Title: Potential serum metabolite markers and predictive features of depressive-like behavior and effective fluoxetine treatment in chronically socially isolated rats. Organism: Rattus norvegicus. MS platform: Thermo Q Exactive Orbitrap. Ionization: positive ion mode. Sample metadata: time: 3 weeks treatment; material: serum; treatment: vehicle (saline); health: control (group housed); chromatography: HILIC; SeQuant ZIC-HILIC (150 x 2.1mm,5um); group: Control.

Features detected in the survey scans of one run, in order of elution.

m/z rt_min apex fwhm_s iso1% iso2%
216.1227 6.90 4.1e4 14 - -
285.3337 6.90 3.8e4 123 - -
139.0864 6.90 3.6e4 14 - -
60.0454 6.90 3.3e4 24 - -
105.0446 6.90 3.0e4 24 - -
195.0875 6.90 2.6e4 27 - -
627.5335 6.96 1.6e6 17 43 11
102.0661 6.96 9.4e5 17 - -
887.5619 6.96 6.7e5 17 47 17
766.5360 6.96 5.2e5 27 48 -
298.1139 6.96 4.4e5 14 - -
764.5209 6.96 3.7e5 20 - -
286.1522 6.96 3.4e5 14 - -
340.1020 6.96 3.0e5 14 - -
351.0160 6.96 2.7e5 17 - -
242.0701 6.96 2.7e5 14 - -
430.9725 6.96 2.2e5 17 - -
792.5520 6.96 1.9e5 24 - -
274.2007 6.96 1.7e5 20 - -
289.1540 6.96 1.5e5 20 - -
160.0966 6.96 1.2e5 17 - -
613.5176 6.96 7.4e4 14 - -
272.1850 6.96 6.6e4 17 - -
100.0392 6.96 2.5e4 24 - -
876.5574 7.01 1.3e6 17 48 30
740.5212 7.01 8.1e5 14 46 -
599.5025 7.01 4.9e5 17 55 -
152.0565 7.01 2.9e5 10 - -
859.5299 7.01 2.7e5 24 42 -
890.5728 7.01 1.4e5 17 - -
794.5672 7.01 1.2e5 24 - -
810.6342 7.01 9.8e4 20 - -
218.0367 7.01 4.3e4 27 - -
744.5522 7.07 1.5e6 17 46 -
742.5353 7.07 5.0e5 14 41 -
754.5688 7.07 3.8e5 24 47 21
782.6011 7.07 2.3e5 21 45 -
726.5387 7.07 2.3e5 17 31 -
179.0618 7.07 2.1e5 47 - -
702.5405 7.07 1.0e5 13 - -
728.5567 7.07 8.1e4 14 - -
181.0590 7.07 7.1e4 44 - -
738.5051 7.07 6.4e4 17 - -
208.0603 7.07 6.4e4 70 - -
716.5213 7.12 1.1e6 10 42 29
444.3677 7.12 3.1e5 13 - -
442.3521 7.12 2.1e5 13 - -
796.5828 7.12 1.9e5 17 44 -
601.5171 7.12 1.6e5 24 40 -
248.1236 7.12 1.3e5 17 - -
258.1696 7.12 1.3e5 13 - -
730.5364 7.12 5.7e4 13 - -
852.5579 7.18 9.0e5 20 50 27
275.1749 7.18 6.9e5 13 - -
885.5463 7.18 5.1e5 20 58 -
880.5891 7.18 4.8e5 23 53 29
575.5022 7.18 4.7e5 17 30 -
603.5337 7.18 2.9e5 20 41 -
174.1486 7.18 2.8e5 30 - -
835.5315 7.18 2.4e5 17 42 -
83.0686 7.18 2.4e5 50 - -
857.5152 7.18 2.3e5 17 53 -
83.0516 7.18 1.9e5 50 - -
625.5178 7.18 1.8e5 31 55 -
134.0810 7.18 1.7e5 13 - -
156.1381 7.18 1.6e5 37 - -
87.0914 7.18 1.6e5 17 - -
414.3206 7.18 1.3e5 13 - -
577.5173 7.18 1.0e5 17 - -
730.5721 7.18 8.9e4 13 - -
861.5432 7.18 7.4e4 30 - -
597.4868 7.18 7.3e4 13 - -
100.1117 7.18 7.0e4 23 - -
416.3363 7.24 3.3e5 17 - -
340.1020 7.24 3.0e5 17 - -
141.1020 7.24 2.6e5 17 - -
386.2894 7.24 2.1e5 13 - -
772.5833 7.24 1.7e5 13 - -
187.0962 7.24 1.7e5 10 - -
518.3161 7.24 1.5e5 20 - -
826.5419 7.24 1.4e5 17 - -
511.3265 7.24 1.3e5 10 - -
129.1020 7.24 1.2e5 53 - -
568.2017 7.24 1.1e5 13 - -
83.0705 7.24 1.0e5 23 - -
168.1379 7.24 9.5e4 30 - -
714.5053 7.24 8.6e4 13 - -
863.5622 7.24 8.6e4 23 60 -
549.4867 7.24 8.3e4 10 - -
828.5559 7.24 7.7e4 13 - -
747.5692 7.24 7.6e4 23 - -
84.0609 7.24 6.9e4 53 - -
237.1593 7.24 4.4e4 37 - -
780.5148 7.24 4.1e4 13 - -
266.1380 7.29 7.4e5 13 - -
318.1242 7.29 4.1e5 17 - -
202.1434 7.29 3.5e5 17 - -
388.3048 7.29 2.8e5 13 - -
83.0805 7.29 1.4e5 70 - -
294.0998 7.29 1.2e5 13 - -
883.5308 7.29 1.2e5 17 50 -
261.1229 7.29 9.1e4 17 - -
692.5203 7.29 9.0e4 17 - -
192.0685 7.29 8.5e4 13 - -
174.1234 7.35 1.5e6 13 - -
244.1537 7.35 9.8e5 13 - -
280.1536 7.35 8.9e5 13 - -
267.1446 7.35 7.6e5 17 - -
342.3359 7.35 3.1e5 60 - -
770.5655 7.35 2.9e5 17 44 -
356.1331 7.35 1.9e5 10 - -
172.1328 7.35 1.7e5 20 - -
370.3669 7.35 1.4e5 60 - -
299.1383 7.35 1.3e5 20 - -
328.2110 7.35 1.2e5 13 - -
70.0652 7.35 1.2e5 53 - -
170.0810 7.35 8.0e4 33 - -
384.3463 7.35 4.9e4 43 - -
369.3514 7.35 4.0e4 107 - -
201.9907 7.35 3.9e4 20 - -
240.1050 7.35 3.4e4 33 - -
224.0947 7.40 1.4e6 13 - -
166.0530 7.40 1.4e6 13 - -
110.0199 7.40 9.5e5 30 - -
364.1380 7.40 7.3e5 13 18 -
316.2111 7.40 3.7e5 13 - -
186.1485 7.40 3.5e5 13 - -
360.2734 7.40 2.9e5 13 - -
174.1122 7.40 2.7e5 17 - -
83.0682 7.40 2.6e5 50 - -
122.0962 7.40 1.9e5 66 - -
413.1409 7.40 1.8e5 16 - -
284.3304 7.40 1.6e5 43 - -
366.3356 7.40 1.6e5 60 27 -
109.5214 7.40 1.3e5 70 - -
390.3358 7.40 1.1e5 40 - -
202.0894 7.40 9.3e4 37 - -
368.3515 7.40 8.0e4 40 - -
137.9982 7.40 5.1e4 30 - -
100.0721 7.40 4.8e4 43 - -
338.3412 7.40 4.5e4 70 - -
225.1231 7.40 4.5e4 30 - -
785.5821 7.40 3.8e4 16 - -
84.0806 7.46 1.4e6 44 - -
102.0661 7.46 8.3e5 73 - -
118.1224 7.46 7.8e5 16 - -
233.1516 7.46 5.8e5 10 - -
85.0281 7.46 4.2e5 10 - -
181.9880 7.46 1.7e5 63 - -
196.0164 7.46 1.2e5 56 - -
61.0286 7.46 1.1e5 87 - -
533.3393 7.46 1.1e5 13 90 -
213.9822 7.46 7.8e4 20 - -
152.0476 7.46 7.6e4 20 - -
135.0914 7.46 6.4e4 16 - -
172.9560 7.46 6.2e4 17 - -
61.0411 7.46 4.9e4 53 - -
169.9770 7.46 4.3e4 20 - -
158.0961 7.46 3.8e4 23 - -
326.3775 7.46 3.4e4 30 - -
335.0211 7.51 1.2e6 16 - -
414.9779 7.51 1.2e6 16 18 -
146.9801 7.51 9.1e5 33 5 -
232.1446 7.51 7.8e5 10 - -
812.5420 7.51 7.2e5 13 53 16
120.0806 7.51 6.6e5 33 - -
162.1122 7.51 4.3e5 13 - -
356.2423 7.51 4.3e5 13 - -
99.0915 7.51 3.4e5 13 - -
134.1173 7.51 3.2e5 10 - -
114.0912 7.51 2.2e5 63 - -
540.3295 7.51 1.7e5 30 61 -
125.0707 7.51 1.1e5 30 - -
83.0722 7.51 1.1e5 26 - -
258.1343 7.51 9.7e4 30 - -
401.2022 7.51 8.6e4 20 - -
153.1020 7.51 7.6e4 23 - -
83.0740 7.51 7.2e4 104 - -
224.1277 7.51 7.0e4 23 - -
496.3024 7.51 6.7e4 20 - -
186.9807 7.51 6.1e4 40 - -
183.0098 7.51 5.7e4 63 - -
109.0758 7.51 5.7e4 16 - -
199.1803 7.51 4.0e4 40 - -
153.9931 7.51 3.9e4 90 - -
144.1382 7.51 3.7e4 36 - -
209.1382 7.51 3.6e4 33 - -
104.1068 7.57 1.6e6 46 - -
102.0912 7.57 1.6e6 13 6 -
459.2497 7.57 1.1e6 23 28 -
319.1645 7.57 8.5e5 13 - -
255.0646 7.57 3.9e5 13 - -
431.0964 7.57 3.6e5 13 - -
432.0046 7.57 3.4e5 16 - -
156.0652 7.57 2.7e5 30 - -
441.2394 7.57 2.7e5 20 22 -
287.2361 7.57 2.1e5 20 - -
171.1489 7.57 2.0e5 63 - -
110.5216 7.57 1.3e5 53 - -
83.0799 7.57 1.3e5 26 - -
111.0201 7.57 1.2e5 63 - -
146.0598 7.57 9.5e4 20 - -
132.0554 7.57 8.8e4 77 - -
141.9831 7.57 8.5e4 66 - -
210.1122 7.57 7.8e4 16 - -
220.0998 7.57 7.8e4 23 - -
98.9840 7.57 7.1e4 23 - -
205.0169 7.57 7.0e4 63 - -
130.0610 7.57 5.8e4 46 - -
123.0803 7.57 4.8e4 43 - -
97.0759 7.57 4.6e4 36 - -
168.1228 7.57 4.2e4 43 - -
476.2763 7.62 1.4e6 23 24 -
88.0391 7.62 6.2e5 60 - -
332.2434 7.62 3.7e5 13 - -
190.1434 7.62 2.7e5 20 - -
184.1330 7.62 2.1e5 13 - -
90.0911 7.62 2.0e5 66 - -
194.1172 7.62 1.8e5 50 - -
83.0398 7.62 1.1e5 50 - -
170.1173 7.62 1.0e5 33 - -
368.4241 7.62 1.0e5 40 - -
223.1071 7.62 9.1e4 16 - -
208.0964 7.62 8.5e4 13 - -
302.1954 7.62 8.5e4 23 - -
151.0963 7.62 7.9e4 53 - -
256.2993 7.62 7.1e4 60 - -
169.0969 7.62 6.4e4 63 - -
125.1071 7.62 6.0e4 56 - -
113.0708 7.62 5.9e4 36 - -
133.0632 7.62 4.4e4 36 - -
87.0551 7.62 4.2e4 30 - -
100.0392 7.62 4.0e4 23 - -
279.1698 7.68 1.3e6 16 - -
74.0964 7.68 1.1e6 56 - -
269.0949 7.68 1.1e6 10 - -
452.2764 7.68 7.1e5 20 - -
435.2498 7.68 6.0e5 20 25 -
356.1332 7.68 4.9e5 13 - -
417.2392 7.68 3.8e5 20 26 -
200.1278 7.68 3.8e5 13 - -
158.1538 7.68 3.7e5 13 - -
141.1132 7.68 2.3e5 63 - -
195.1225 7.68 1.8e5 60 - -
127.0864 7.68 1.7e5 26 - -
330.2270 7.68 1.4e5 13 - -
180.1017 7.68 1.2e5 40 - -
140.0105 7.68 1.1e5 26 - -
152.0703 7.68 1.0e5 33 - -
181.0969 7.68 1.0e5 13 - -
154.0860 7.68 7.3e4 43 - -
481.2317 7.68 6.4e4 20 - -
126.0661 7.68 6.0e4 23 - -
136.0756 7.68 5.5e4 63 - -
419.2550 7.68 5.2e4 16 - -
212.1489 7.68 4.9e4 53 - -
173.0205 7.68 4.9e4 13 - -
214.1433 7.68 4.5e4 30 - -
222.0969 7.73 1.3e6 13 - -
118.0861 7.73 1.2e6 60 6 83
186.0759 7.73 1.1e6 13 - -
123.0551 7.73 8.7e5 53 - -
138.0548 7.73 8.4e5 20 - -
144.0654 7.73 8.1e5 13 - -
256.1174 7.73 5.8e5 13 - -
128.0704 7.73 5.6e5 16 - -
130.1589 7.73 5.4e5 60 12 -
156.1017 7.73 4.2e5 13 - -
311.1595 7.73 3.1e5 13 - -
126.0548 7.73 3.0e5 13 - -
123.0853 7.73 2.9e5 60 16 -
244.0786 7.73 2.6e5 13 - -
204.0686 7.73 2.5e5 10 - -
562.3422 7.73 2.3e5 26 46 -
168.0653 7.73 2.2e5 20 - -
259.9298 7.73 2.2e5 16 - -
257.9317 7.73 2.2e5 16 - -
393.2391 7.73 2.0e5 16 - -
94.0651 7.73 1.4e5 13 - -
150.0548 7.73 1.4e5 50 - -
216.9053 7.73 1.4e5 13 - -
124.0392 7.73 1.4e5 165 - -
142.0861 7.73 1.4e5 33 - -
429.3718 7.73 1.3e5 66 34 -
428.2765 7.73 1.2e5 16 - -
122.0268 7.73 9.1e4 50 - -
109.0222 7.73 7.9e4 100 - -
111.0551 7.73 7.1e4 46 - -
555.3524 7.73 5.7e4 13 - -
180.0653 7.73 5.6e4 63 - -
160.0966 7.73 5.5e4 36 - -
133.0316 7.73 5.3e4 36 - -
122.0598 7.73 5.2e4 36 - -
133.0619 7.73 5.0e4 107 - -
96.0442 7.73 4.6e4 30 - -
106.0524 7.73 4.5e4 123 - -
159.1238 7.73 4.1e4 20 - -
130.1225 7.79 1.2e6 13 - -
181.1081 7.79 9.9e5 10 - -
130.0861 7.79 4.5e5 60 - -
176.0738 7.79 3.7e5 20 - -
73.0760 7.79 3.5e5 13 - -
105.0422 7.79 2.9e5 53 - -
158.1173 7.79 2.8e5 13 - -
188.1278 7.79 2.7e5 23 - -
141.1021 7.79 2.4e5 13 - -
216.1591 7.79 1.8e5 13 - -
304.1750 7.79 1.0e5 17 - -
239.1484 7.79 4.2e4 56 - -
177.0868 7.79 3.3e4 23 - -
231.1699 7.84 1.5e6 13 11 -
367.1492 7.84 7.4e5 13 - -
281.1854 7.84 5.3e5 10 - -
399.3573 7.84 3.0e5 10 - -
85.0759 7.84 1.7e5 17 - -
134.0712 7.84 5.4e4 30 - -
83.0440 7.84 4.9e4 97 - -
371.3258 7.90 1.1e6 13 23 -
304.2111 7.90 6.5e5 13 - -
143.1177 7.90 5.5e5 13 - -
263.0953 7.90 4.2e5 17 - -
283.1103 7.90 3.0e5 13 - -
268.2626 7.90 2.6e5 17 - -
139.9876 7.90 1.9e5 60 - -
89.5065 7.90 7.1e4 97 - -
60.0809 7.90 5.7e4 40 - -
141.9580 7.90 5.4e4 63 - -
313.2728 7.95 1.6e6 17 20 -
144.9819 7.95 1.6e6 20 7 -
530.3239 7.95 1.3e6 13 - -
341.3041 7.95 1.2e6 17 - -
84.0806 7.95 1.2e6 47 - -
182.9849 7.95 1.2e6 63 - -
120.0806 7.95 1.2e6 17 - -
240.2315 7.95 1.1e6 10 - -
219.1363 7.95 7.8e5 13 - -
85.0281 7.95 7.5e5 13 - -
144.1017 7.95 6.8e5 13 - -
337.2728 7.95 5.5e5 17 16 -
101.0708 7.95 4.6e5 34 - -
154.9899 7.95 4.5e5 56 - -
102.1276 7.95 4.3e5 63 - -
159.0649 7.95 4.2e5 13 - -
361.2727 7.95 3.3e5 17 24 -
88.0756 7.95 3.0e5 63 - -
508.3390 7.95 2.9e5 17 - -
339.2886 7.95 2.8e5 23 - -
510.3547 7.95 2.7e5 10 - -
197.0007 7.95 2.6e5 30 - -
584.3552 7.95 2.5e5 27 54 -
180.0216 7.95 2.4e5 27 - -
211.1440 7.95 2.1e5 13 - -
83.0400 7.95 1.8e5 27 - -
129.1384 7.95 1.6e5 13 - -
130.5332 7.95 1.4e5 126 - -
196.0967 7.95 1.4e5 17 - -
181.0141 7.95 1.3e5 63 - -
83.0816 7.95 1.2e5 20 - -
318.1904 7.95 8.5e4 13 - -
132.5310 7.95 7.3e4 63 - -
61.0479 7.95 7.0e4 143 - -
171.1377 7.95 6.2e4 90 - -
157.0057 7.95 5.1e4 46 - -
158.0961 7.95 3.6e4 23 - -
84.0573 8.01 1.4e6 176 6 -
638.3288 8.01 1.0e6 13 35 -
603.2919 8.01 8.8e5 13 - -
267.1699 8.01 8.2e5 13 - -
621.3021 8.01 6.7e5 13 32 -
496.3389 8.01 5.9e5 10 - -
263.1420 8.01 5.2e5 13 - -
157.1333 8.01 2.4e5 13 - -
114.0660 8.01 2.0e5 56 - -
500.2752 8.01 1.6e5 13 - -
306.0269 8.01 1.5e5 13 - -
507.3271 8.01 1.5e5 10 - -
204.1229 8.01 1.4e5 17 - -
151.0388 8.01 1.4e5 13 - -
66.0339 8.01 1.2e5 150 - -
228.1954 8.01 1.0e5 66 - -
262.1644 8.01 1.0e5 17 - -
288.1798 8.01 1.0e5 17 - -
162.0548 8.01 9.2e4 17 - -
83.0443 8.01 8.1e4 53 - -
60.0558 8.01 7.5e4 43 - -
124.0999 8.01 6.3e4 70 - -
421.2701 8.01 6.2e4 30 - -
76.0393 8.01 5.6e4 80 - -
80.0368 8.01 4.2e4 30 - -
146.1173 8.06 1.6e6 13 - -
468.3078 8.06 1.5e6 10 29 -
338.0863 8.06 1.4e6 13 19 -
452.2765 8.06 1.2e6 13 23 -
618.3600 8.06 6.2e5 13 31 -
171.1126 8.06 4.2e5 13 - -
436.2812 8.06 2.5e5 10 - -
265.1541 8.06 2.5e5 13 - -
110.0599 8.06 2.4e5 13 - -
204.0862 8.06 2.3e5 13 - -
100.1117 8.06 2.3e5 20 - -
